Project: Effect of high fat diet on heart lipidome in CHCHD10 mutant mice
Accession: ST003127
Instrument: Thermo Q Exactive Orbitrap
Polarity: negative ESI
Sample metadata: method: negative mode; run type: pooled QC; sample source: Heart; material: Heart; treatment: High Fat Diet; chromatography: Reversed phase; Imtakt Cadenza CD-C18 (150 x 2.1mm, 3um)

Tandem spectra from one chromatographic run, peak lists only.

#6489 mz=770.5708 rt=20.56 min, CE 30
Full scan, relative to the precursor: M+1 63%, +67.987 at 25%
strong (>30%): 283.2626 307.2647
medium (5-30%): 69.9296 110.1193 149.0993 279.2331 281.2479 309.2787 357.8479 431.0744 471.5485 770.5737

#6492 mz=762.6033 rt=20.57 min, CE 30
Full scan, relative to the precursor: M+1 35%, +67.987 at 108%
strong (>30%): 255.2329
medium (5-30%): 329.2493 702.5787
weak (<5%): 140.9577 163.0909 568.5078 733.3560

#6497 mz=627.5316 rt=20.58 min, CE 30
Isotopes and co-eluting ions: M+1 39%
strong (>30%): 61.9880

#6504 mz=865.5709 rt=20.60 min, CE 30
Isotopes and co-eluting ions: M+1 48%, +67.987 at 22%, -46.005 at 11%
strong (>30%): 61.9879 331.2664
medium (5-30%): 122.9028 217.2416 311.9581 331.9497 551.9520 676.6400 865.5686

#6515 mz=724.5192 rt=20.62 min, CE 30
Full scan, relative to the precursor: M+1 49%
strong (>30%): 115.9206 158.9751
weak (<5%): 100.9338

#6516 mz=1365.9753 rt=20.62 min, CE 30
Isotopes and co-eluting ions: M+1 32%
strong (>30%): 103.0034 143.0811 295.3564 314.3307 353.1713 603.5325 611.0707

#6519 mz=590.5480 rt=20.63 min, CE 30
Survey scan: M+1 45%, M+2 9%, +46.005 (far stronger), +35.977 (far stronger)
strong (>30%): 336.3271 590.5541
medium (5-30%): 54.0076 55.9115 235.2083 264.2311 281.3209 293.2851 336.2143 352.3222 542.5307 560.5370

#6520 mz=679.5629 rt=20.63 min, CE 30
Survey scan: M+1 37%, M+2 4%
strong (>30%): 61.9880 112.9857
medium (5-30%): 68.9955
weak (<5%): 50.0379 87.0089 88.0040 146.1935 227.0999 450.1349 455.7082 480.8584 654.7676

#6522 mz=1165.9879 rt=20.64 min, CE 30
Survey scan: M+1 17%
strong (>30%): 202.8911 208.2624 238.7740 284.3545 306.7833 515.3380 581.6372

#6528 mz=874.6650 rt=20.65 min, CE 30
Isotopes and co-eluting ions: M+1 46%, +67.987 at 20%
strong (>30%): 61.9880
medium (5-30%): 78.9589 797.6567
weak (<5%): 168.0430

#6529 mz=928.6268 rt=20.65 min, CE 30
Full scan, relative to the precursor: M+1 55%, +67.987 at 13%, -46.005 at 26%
strong (>30%): 112.9855
medium (5-30%): 109.9516 364.3062
weak (<5%): 183.2353 202.0611 254.8821 451.7967 464.5349 520.2440

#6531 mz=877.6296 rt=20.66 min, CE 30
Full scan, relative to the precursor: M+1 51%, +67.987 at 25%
strong (>30%): 61.9881
medium (5-30%): 283.2632 528.5688 562.6937 598.3135 780.7346
weak (<5%): 78.9587 160.9395

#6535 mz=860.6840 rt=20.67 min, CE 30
strong (>30%): 283.2641 309.2799
medium (5-30%): 78.9589 168.0428 255.2330 337.3109 800.6186
weak (<5%): 281.2480 508.3414

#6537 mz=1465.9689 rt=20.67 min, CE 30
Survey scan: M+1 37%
strong (>30%): 74.0478 226.7585 262.1542 285.1233 405.3313 406.9458 474.5430 490.4516 579.9114 1447.2145

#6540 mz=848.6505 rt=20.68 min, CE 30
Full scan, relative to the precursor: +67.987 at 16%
strong (>30%): 78.9590 168.0431 331.2630 798.6567
medium (5-30%): 51.9749 61.9879 167.1447 303.2333 304.2363 328.2974 364.1277 471.6834 637.8992 732.1948 780.5789 797.6425 839.3837

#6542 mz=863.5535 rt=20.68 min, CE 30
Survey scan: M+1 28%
strong (>30%): 168.0434 284.2674 303.2336 309.2785 310.2829 311.2866 803.6550
medium (5-30%): 61.9879 78.9589 283.2640 314.1391 333.2317 686.9734 802.6215

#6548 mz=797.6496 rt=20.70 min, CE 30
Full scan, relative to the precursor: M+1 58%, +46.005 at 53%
strong (>30%): 78.9589 168.0428 281.2503 282.2529 333.2795 797.6561
medium (5-30%): 138.1019 154.1821 283.2633 309.2799 310.2844 334.2842 397.8149 536.7167 729.5621

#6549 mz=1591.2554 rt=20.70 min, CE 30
strong (>30%): 303.2331 778.5717
medium (5-30%): 53.6422 55.3235 78.2826 78.9593 83.3012 91.8069 106.6725 149.5648 164.0277 272.4244 304.2366 475.7506 591.7711 601.9802 779.5701

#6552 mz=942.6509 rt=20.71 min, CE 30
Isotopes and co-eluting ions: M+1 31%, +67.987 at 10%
strong (>30%): 61.9880 129.9759
medium (5-30%): 76.9014 78.9592 130.9696 152.9391 168.0439 279.8692 585.9846

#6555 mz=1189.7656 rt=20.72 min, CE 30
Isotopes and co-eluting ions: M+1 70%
strong (>30%): 152.9957 279.2328
medium (5-30%): 78.9590 281.2482
weak (<5%): 415.2236 435.2496

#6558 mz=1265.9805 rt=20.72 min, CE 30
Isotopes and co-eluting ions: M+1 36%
strong (>30%): 86.1133 87.9629 103.0176 168.8783 190.1724 299.1477 674.2893 746.0003 762.2963 962.7626

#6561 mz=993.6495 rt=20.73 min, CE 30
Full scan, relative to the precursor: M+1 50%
strong (>30%): 112.9856
medium (5-30%): 75.8965 78.9036 85.8996 182.7965 461.9384 592.7498

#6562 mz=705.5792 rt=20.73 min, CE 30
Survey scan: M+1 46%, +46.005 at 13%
strong (>30%): 61.9880 68.9956 112.9855
medium (5-30%): 256.2345 349.9914 445.3179 690.2440
weak (<5%): 61.0173 252.9397 255.2319 257.2406 383.7524

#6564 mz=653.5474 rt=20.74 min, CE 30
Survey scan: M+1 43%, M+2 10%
strong (>30%): 61.9880

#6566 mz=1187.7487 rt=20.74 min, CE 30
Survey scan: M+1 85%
strong (>30%): 152.9958 279.2328
medium (5-30%): 78.9588 281.2484 433.2345 641.3276 667.3381 1176.0345

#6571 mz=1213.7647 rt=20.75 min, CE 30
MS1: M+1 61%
strong (>30%): 152.9953
medium (5-30%): 54.9875 56.9796 91.1022 110.9171 216.1945 279.2329 571.4376 877.6707 1042.2843

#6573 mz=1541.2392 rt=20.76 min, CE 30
strong (>30%): 281.2484
medium (5-30%): 52.1167 66.2088 70.8463 91.7424 282.2516 438.5544 553.1201 1222.4355 1274.9633 1290.9293

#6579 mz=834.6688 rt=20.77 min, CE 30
strong (>30%): 283.2642
medium (5-30%): 78.9589 168.0431 255.2329 311.2954 774.6100
weak (<5%): 169.0463 284.2672 773.6466

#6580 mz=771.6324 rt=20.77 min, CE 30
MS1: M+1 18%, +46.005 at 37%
strong (>30%): 78.9589 168.0426 771.6347
medium (5-30%): 255.2317 328.8432

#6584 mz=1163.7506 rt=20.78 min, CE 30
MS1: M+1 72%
strong (>30%): 152.9961
medium (5-30%): 78.9592 202.7932 244.7734 255.2334 279.2335 671.4758 737.6677

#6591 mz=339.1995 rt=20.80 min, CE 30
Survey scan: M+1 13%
strong (>30%): 339.1994
medium (5-30%): 183.0115
weak (<5%): 77.0807 153.0758 225.1970

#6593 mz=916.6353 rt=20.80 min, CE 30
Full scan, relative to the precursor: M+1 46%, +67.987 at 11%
strong (>30%): 61.9880 129.9758
medium (5-30%): 53.0840 73.9791 78.9589 168.0431 217.7929 657.6393 735.8793 772.6368 817.5210

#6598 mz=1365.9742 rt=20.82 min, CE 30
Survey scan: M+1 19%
strong (>30%): 54.9974 83.8765 168.1675 641.9498 1149.7843

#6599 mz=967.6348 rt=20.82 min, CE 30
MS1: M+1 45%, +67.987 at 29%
strong (>30%): 112.9856
medium (5-30%): 98.9526 465.7836 719.0222 794.5798 863.4194
weak (<5%): 110.0620

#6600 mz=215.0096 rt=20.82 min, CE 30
strong (>30%): 215.0098
weak (<5%): 109.0294 111.0088 144.0085 182.8602

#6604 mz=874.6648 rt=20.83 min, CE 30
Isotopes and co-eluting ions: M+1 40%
strong (>30%): 61.9880
medium (5-30%): 78.9589 168.0427 797.6476
weak (<5%): 88.0038 139.8397 301.8411 361.6965 441.8731 612.3089

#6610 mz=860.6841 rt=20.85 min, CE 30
strong (>30%): 281.2488 283.2642 309.2798 800.6306
medium (5-30%): 78.9589 168.0431 310.2828 311.2954 799.6615
weak (<5%): 169.0468 801.6158

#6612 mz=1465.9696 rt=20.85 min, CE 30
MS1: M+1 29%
strong (>30%): 91.8079
medium (5-30%): 97.1654 106.3475 200.8884

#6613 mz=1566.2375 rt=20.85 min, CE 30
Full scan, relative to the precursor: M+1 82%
strong (>30%): 303.2330
medium (5-30%): 55.8200 56.0620 56.7614 71.8792 79.3097 91.8086 104.4856 124.7471 159.5301 279.6690 495.5982 621.9122 1181.5409 1416.1311

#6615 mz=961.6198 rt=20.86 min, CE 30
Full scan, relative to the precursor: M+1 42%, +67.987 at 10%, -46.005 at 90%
strong (>30%): 146.9609 174.9561
medium (5-30%): 166.0961 425.2215 435.1879 909.6371
